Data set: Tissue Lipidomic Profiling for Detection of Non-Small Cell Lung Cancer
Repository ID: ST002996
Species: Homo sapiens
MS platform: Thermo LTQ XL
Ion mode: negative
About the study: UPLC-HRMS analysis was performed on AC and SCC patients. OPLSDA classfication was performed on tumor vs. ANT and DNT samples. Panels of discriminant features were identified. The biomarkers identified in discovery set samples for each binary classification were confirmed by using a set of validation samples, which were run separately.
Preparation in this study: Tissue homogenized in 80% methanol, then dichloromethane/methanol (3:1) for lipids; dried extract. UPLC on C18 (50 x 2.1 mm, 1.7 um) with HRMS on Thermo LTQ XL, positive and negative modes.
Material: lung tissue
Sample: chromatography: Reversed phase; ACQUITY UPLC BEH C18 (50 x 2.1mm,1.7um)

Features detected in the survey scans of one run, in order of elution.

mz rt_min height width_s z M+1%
884.6358 10.42 1.6e5 49 1 64
755.5688 10.42 3.4e4 35 - -
958.5155 10.42 3.2e4 20 - -
192.0218 10.42 3.0e4 20 - -
871.6161 10.42 2.9e4 15 - -
891.5945 10.44 1.3e5 42 - -
680.5609 10.44 1.1e5 40 - -
133.0392 10.44 3.3e4 53 - -
186.9965 10.44 2.4e4 11 - -
881.6738 10.46 7.6e4 39 - -
325.2165 10.46 3.1e4 19 - -
564.5340 10.46 2.7e4 14 - -
761.5163 10.48 7.1e4 18 - -
281.2479 10.48 5.3e4 60 - -
766.5712 10.48 5.2e4 25 - -
109.0027 10.48 4.0e4 20 - -
773.5893 10.48 3.8e4 14 - -
127.0385 10.48 3.7e4 19 - -
193.0857 10.48 2.8e4 13 - -
458.4206 10.50 3.5e4 33 - -
867.6309 10.50 3.2e4 39 - -
112.9976 10.50 3.1e4 25 - -
207.9750 10.50 3.0e4 28 - -
792.6041 10.50 2.9e4 8 - -
124.0024 10.50 2.4e4 15 - -
865.5776 10.52 5.0e5 26 - -
206.0195 10.52 4.8e4 136 - -
134.0456 10.52 4.0e4 176 - -
940.6278 10.52 3.9e4 21 - -
140.0338 10.52 3.8e4 9 - -
197.0091 10.52 3.3e4 8 - -
209.0655 10.52 3.2e4 32 - -
767.6055 10.53 6.8e4 18 - -
688.5269 10.53 5.5e4 26 - -
1025.1603 10.55 5.5e4 23 1 78
152.0338 10.55 3.5e4 11 - -
881.6106 10.55 2.4e4 9 - -
574.4771 10.57 4.2e4 79 - -
707.5843 10.57 3.5e4 26 - -
671.4655 10.57 3.1e4 8 - -
147.0284 10.57 3.1e4 9 - -
678.5570 10.59 2.6e5 41 - -
886.6440 10.59 2.8e4 18 - -
243.1594 10.59 2.6e4 13 - -
144.0552 10.59 2.6e4 8 - -
113.0591 10.59 2.5e4 9 - -
133.9980 10.61 5.1e5 7 - -
718.5380 10.61 5.1e5 31 1 47
599.5276 10.61 2.0e5 21 1 33
757.5787 10.61 1.7e5 33 - -
923.6468 10.61 8.0e4 47 - -
191.1064 10.61 6.6e4 70 - -
882.6773 10.61 5.1e4 33 - -
126.0181 10.61 3.8e4 66 - -
822.5879 10.61 3.5e4 16 - -
160.0502 10.61 3.2e4 16 - -
163.0246 10.61 3.2e4 9 - -
113.9873 10.61 2.7e4 9 - -
139.0385 10.61 2.7e4 12 - -
677.5443 10.63 4.5e5 20 - -
626.5481 10.63 2.2e5 20 1 36
651.5001 10.63 7.0e4 19 - -
647.4647 10.63 4.2e4 135 - -
145.0141 10.63 3.6e4 7 - -
201.9882 10.65 4.7e4 197 - -
764.5227 10.65 3.7e4 47 - -
782.5682 10.65 3.5e4 14 - -
311.2222 10.65 3.5e4 12 - -
425.0800 10.65 3.2e4 130 - -
714.5433 10.67 4.7e5 34 1 47
827.6431 10.67 5.0e4 46 - -
223.0098 10.67 3.5e4 27 - -
959.0183 10.67 3.3e4 12 - -
122.0312 10.67 3.0e4 41 - -
776.5980 10.67 2.7e4 8 1 79
820.5821 10.71 1.8e5 31 1 57
869.6124 10.71 4.2e4 15 - -
951.2328 10.71 4.2e4 18 - -
127.0749 10.71 3.0e4 11 - -
154.0131 10.71 3.0e4 18 - -
765.5261 10.71 2.7e4 12 - -
187.0248 10.73 4.8e4 150 - -
818.6180 10.75 8.1e4 21 - -
125.0228 10.75 4.6e4 202 - -
127.9973 10.75 3.1e4 39 - -
186.1399 10.75 2.9e4 15 - -
224.8025 10.75 2.5e4 39 - -
800.6247 10.77 3.0e5 31 1 51
952.2340 10.77 4.6e4 19 1 69
730.5365 10.77 3.2e4 28 - -
199.0963 10.77 3.2e4 57 - -
122.0061 10.77 3.2e4 27 - -
614.5278 10.77 2.8e4 8 - -
909.5481 10.77 2.7e4 12 - -
225.0118 10.77 2.7e4 15 - -
325.2166 10.77 2.4e4 14 - -
148.0137 10.79 8.0e4 49 - -
194.0194 10.79 4.3e4 48 - -
532.9243 10.79 3.6e4 36 - -
749.5750 10.79 2.4e4 11 - -
